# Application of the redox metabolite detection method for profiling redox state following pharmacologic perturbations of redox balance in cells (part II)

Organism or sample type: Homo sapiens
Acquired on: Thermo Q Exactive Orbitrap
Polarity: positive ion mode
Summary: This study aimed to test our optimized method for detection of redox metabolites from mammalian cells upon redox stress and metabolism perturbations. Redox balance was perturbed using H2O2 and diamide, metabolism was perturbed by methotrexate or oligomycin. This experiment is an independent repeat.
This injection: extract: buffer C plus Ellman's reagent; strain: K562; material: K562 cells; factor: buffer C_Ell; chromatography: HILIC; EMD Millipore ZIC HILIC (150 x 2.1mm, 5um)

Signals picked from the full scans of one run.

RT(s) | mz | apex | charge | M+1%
368 | 156.072 | 2.8e6 | - | -
368 | 409.186 | 1.5e6 | 1 | 22
368 | 146.060 | 1.2e6 | 1 | 10
370 | 227.079 | 3.6e6 | 1 | 13
377 | 282.119 | 1.1e7 | 1 | 12
377 | 687.214 | 1.9e6 | 1 | 38
379 | 335.105 | 9.9e6 | 1 | 17
381 | 219.097 | 6.2e6 | 1 | 9
381 | 241.079 | 4.9e6 | 1 | 9
383 | 280.139 | 2.1e6 | - | -
385 | 130.050 | 7.7e7 | 1 | 5
385 | 388.987 | 8.9e6 | 1 | 15
385 | 653.103 | 6.1e6 | 1 | 29
385 | 259.092 | 5.7e6 | 1 | 12
385 | 141.066 | 3.7e6 | 1 | 7
385 | 84.044 | 3.6e6 | 1 | 5
385 | 211.069 | 1.5e6 | - | -
385 | 123.055 | 1.4e6 | - | -
385 | 404.961 | 1.4e6 | - | -
388 | 367.005 | 9.7e6 | 1 | 15
388 | 204.134 | 4.2e6 | 1 | 7
388 | 189.087 | 1.6e6 | - | -
388 | 348.994 | 1.6e6 | 1 | 16
392 | 148.060 | 1.5e6 | - | -
394 | 139.050 | 3.5e6 | 1 | 6
394 | 205.118 | 2.7e6 | 1 | 9
396 | 228.098 | 2.5e6 | 1 | 9
396 | 205.082 | 1.2e6 | 1 | 8
401 | 227.086 | 5.8e6 | 1 | 4
403 | 148.097 | 2.4e6 | 1 | 6
403 | 104.071 | 2.1e6 | 1 | 4
403 | 157.061 | 1.8e6 | 1 | 6
403 | 191.103 | 1.2e6 | 1 | 8
405 | 130.159 | 1.6e6 | - | -
409 | 72.081 | 5.0e6 | - | -
409 | 130.086 | 1.2e6 | 1 | 5
411 | 182.048 | 1.4e6 | 1 | 7
414 | 257.074 | 2.8e6 | 1 | 8
414 | 194.048 | 2.4e6 | 1 | 7
414 | 282.083 | 1.4e6 | 1 | 12
416 | 118.086 | 6.6e7 | 1 | 0
416 | 72.081 | 1.1e7 | 1 | 5
416 | 119.090 | 3.8e6 | 1 | 3
416 | 124.100 | 1.8e6 | - | -
422 | 299.118 | 1.2e6 | - | -
424 | 156.102 | 2.0e6 | 1 | 8
424 | 130.159 | 1.6e6 | 1 | 9
429 | 124.087 | 3.5e6 | - | -
431 | 203.139 | 2.4e6 | 1 | 12
431 | 116.065 | 2.3e6 | - | -
433 | 116.071 | 7.0e8 | 1 | 0
433 | 117.074 | 4.2e7 | 1 | 2
433 | 70.065 | 1.4e7 | 1 | 6
433 | 122.084 | 8.5e6 | - | -
433 | 138.052 | 5.5e6 | 1 | 8
433 | 160.034 | 1.8e6 | - | -
433 | 231.134 | 1.5e6 | - | -
433 | 368.166 | 1.5e6 | 1 | 23
433 | 228.086 | 1.2e6 | 1 | 14
433 | 384.144 | 1.2e6 | 1 | 22
435 | 116.066 | 4.6e6 | - | -
435 | 116.074 | 3.4e6 | - | -
435 | 241.154 | 2.7e6 | 1 | 11
435 | 116.076 | 1.7e6 | - | -
435 | 158.092 | 1.2e6 | - | -
437 | 327.158 | 1.3e6 | - | -
437 | 189.123 | 1.3e6 | 1 | 9
437 | 116.104 | 1.2e6 | - | -
442 | 343.233 | 1.5e6 | 1 | 16
442 | 350.977 | 1.2e6 | - | -
442 | 575.129 | 1.2e6 | 1 | 33
444 | 170.092 | 5.1e7 | 1 | 7
446 | 182.081 | 7.7e7 | 1 | 10
446 | 165.055 | 2.1e7 | 1 | 9
446 | 136.076 | 1.5e7 | 1 | 11
446 | 123.044 | 6.3e6 | 1 | 7
446 | 204.063 | 3.9e6 | 1 | 10
446 | 147.044 | 3.6e6 | 1 | 9
446 | 119.049 | 3.5e6 | 1 | 8
446 | 192.108 | 3.3e6 | - | -
446 | 206.102 | 1.9e6 | 1 | 9
450 | 229.154 | 1.9e6 | 1 | 11
450 | 146.081 | 1.8e6 | 1 | 7
450 | 250.051 | 1.6e6 | - | -
453 | 130.159 | 1.8e6 | - | -
457 | 162.112 | 6.0e7 | - | -
457 | 74.096 | 5.6e6 | 1 | 4
461 | 163.116 | 9.1e6 | 1 | 2
463 | 160.133 | 7.4e6 | 1 | 8
466 | 146.118 | 2.2e7 | 1 | 7
468 | 144.102 | 1.8e6 | 1 | 7
470 | 175.108 | 1.1e7 | 1 | 7
472 | 203.052 | 2.2e7 | 1 | 7
472 | 197.090 | 4.5e6 | 1 | 5
472 | 810.132 | 1.3e6 | 1 | 28
474 | 234.077 | 4.0e6 | 1 | 8
474 | 198.089 | 2.0e6 | 1 | 8
474 | 214.032 | 1.5e6 | - | -
476 | 180.086 | 1.2e6 | - | -
479 | 188.035 | 3.1e6 | 1 | 5
479 | 173.092 | 2.5e6 | 1 | 8
479 | 104.071 | 1.8e6 | 1 | 4
479 | 232.042 | 1.7e6 | 1 | 8
481 | 166.053 | 7.5e6 | 1 | 6
487 | 118.086 | 3.6e6 | - | -
487 | 247.078 | 1.5e6 | 1 | 9
487 | 130.159 | 1.4e6 | - | -
490 | 168.077 | 1.6e6 | 1 | 8
492 | 344.090 | 1.1e6 | 1 | 13
494 | 205.068 | 1.6e7 | 1 | 6
494 | 247.057 | 1.1e6 | - | -
498 | 319.005 | 7.9e7 | 1 | 11
498 | 637.002 | 7.6e6 | 1 | 25
498 | 300.994 | 4.0e6 | 1 | 11
498 | 658.985 | 1.4e6 | 1 | 26
500 | 340.987 | 1.2e7 | 1 | 12
500 | 356.961 | 1.7e6 | - | -
500 | 130.159 | 1.6e6 | - | -
500 | 323.012 | 1.4e6 | - | -
502 | 247.140 | 8.6e6 | 1 | 9
502 | 148.097 | 1.4e6 | - | -
502 | 680.966 | 1.2e6 | 1 | 22
505 | 322.106 | 1.3e6 | 1 | 12
505 | 174.087 | 1.1e6 | - | -
507 | 229.118 | 6.4e6 | 1 | 10
507 | 237.108 | 2.1e6 | 1 | 9
507 | 205.118 | 1.4e6 | - | -
507 | 364.063 | 1.4e6 | - | -
507 | 253.103 | 1.2e6 | - | -
507 | 228.144 | 1.2e6 | - | -
509 | 183.086 | 4.9e6 | 1 | 7
509 | 276.195 | 3.6e6 | 1 | 19
509 | 149.023 | 3.2e6 | 1 | 9
509 | 338.341 | 1.5e6 | 1 | 22
509 | 165.076 | 1.3e6 | - | -
509 | 401.214 | 1.3e6 | 1 | 15
509 | 314.084 | 1.3e6 | - | -
511 | 174.040 | 1.0e7 | 1 | 7
511 | 192.050 | 8.9e6 | 1 | 7
511 | 210.061 | 6.1e6 | 1 | 7
511 | 274.092 | 3.0e6 | 1 | 14
511 | 85.028 | 2.6e6 | - | -
511 | 239.139 | 1.9e6 | 1 | 12
511 | 190.034 | 1.8e6 | 1 | 7
511 | 225.071 | 1.6e6 | - | -
511 | 146.045 | 1.5e6 | - | -
511 | 208.045 | 1.2e6 | - | -
511 | 196.073 | 1.2e6 | - | -
513 | 212.095 | 5.6e7 | 1 | 7
513 | 198.097 | 4.9e7 | 1 | 6
513 | 180.087 | 1.7e7 | 1 | 7
513 | 145.049 | 5.4e6 | - | -
513 | 713.066 | 3.9e6 | 1 | 7
513 | 162.076 | 3.2e6 | - | -
513 | 711.069 | 3.2e6 | 1 | 6
513 | 338.050 | 2.6e6 | - | -
513 | 226.128 | 2.5e6 | - | -
513 | 127.039 | 2.5e6 | - | -
513 | 163.060 | 2.4e6 | - | -
513 | 104.071 | 2.1e6 | - | -
513 | 340.047 | 2.0e6 | - | -
513 | 717.060 | 1.8e6 | - | -
513 | 709.072 | 1.4e6 | - | -
513 | 202.068 | 1.4e6 | - | -
513 | 336.053 | 1.4e6 | - | -
513 | 446.053 | 1.3e6 | - | -
513 | 97.028 | 1.2e6 | - | -
515 | 120.065 | 7.5e7 | 1 | 4
515 | 203.052 | 7.4e7 | 1 | 6
515 | 102.055 | 1.0e7 | 1 | 5
515 | 232.042 | 7.9e6 | 1 | 7
515 | 74.060 | 6.5e6 | - | -
515 | 383.115 | 5.6e6 | 1 | 14
515 | 194.102 | 5.1e6 | - | -
515 | 184.073 | 5.0e6 | - | -
515 | 176.092 | 2.9e6 | - | -
515 | 244.079 | 2.3e6 | 1 | 7
515 | 263.073 | 1.7e6 | - | -
515 | 219.134 | 1.5e6 | - | -
515 | 375.198 | 1.5e6 | - | -
515 | 391.101 | 1.4e6 | - | -
515 | 204.044 | 1.3e6 | - | -
515 | 125.076 | 1.3e6 | - | -
517 | 234.077 | 2.7e6 | - | -
517 | 214.032 | 1.8e6 | - | -
517 | 310.113 | 1.4e6 | - | -
517 | 230.027 | 1.3e6 | - | -
517 | 332.095 | 1.2e6 | - | -
520 | 132.077 | 4.8e8 | - | -
520 | 156.077 | 5.7e7 | - | -
520 | 441.162 | 7.9e6 | 1 | 20
520 | 110.071 | 4.1e6 | - | -
522 | 258.110 | 3.8e8 | 1 | 8
522 | 280.091 | 1.6e7 | 1 | 9
522 | 114.066 | 6.7e6 | - | -
522 | 259.107 | 1.3e6 | - | -
524 | 258.095 | 2.7e6 | - | -
524 | 104.107 | 1.8e6 | - | -
524 | 666.131 | 1.7e6 | - | -
526 | 389.179 | 2.4e7 | 1 | 14
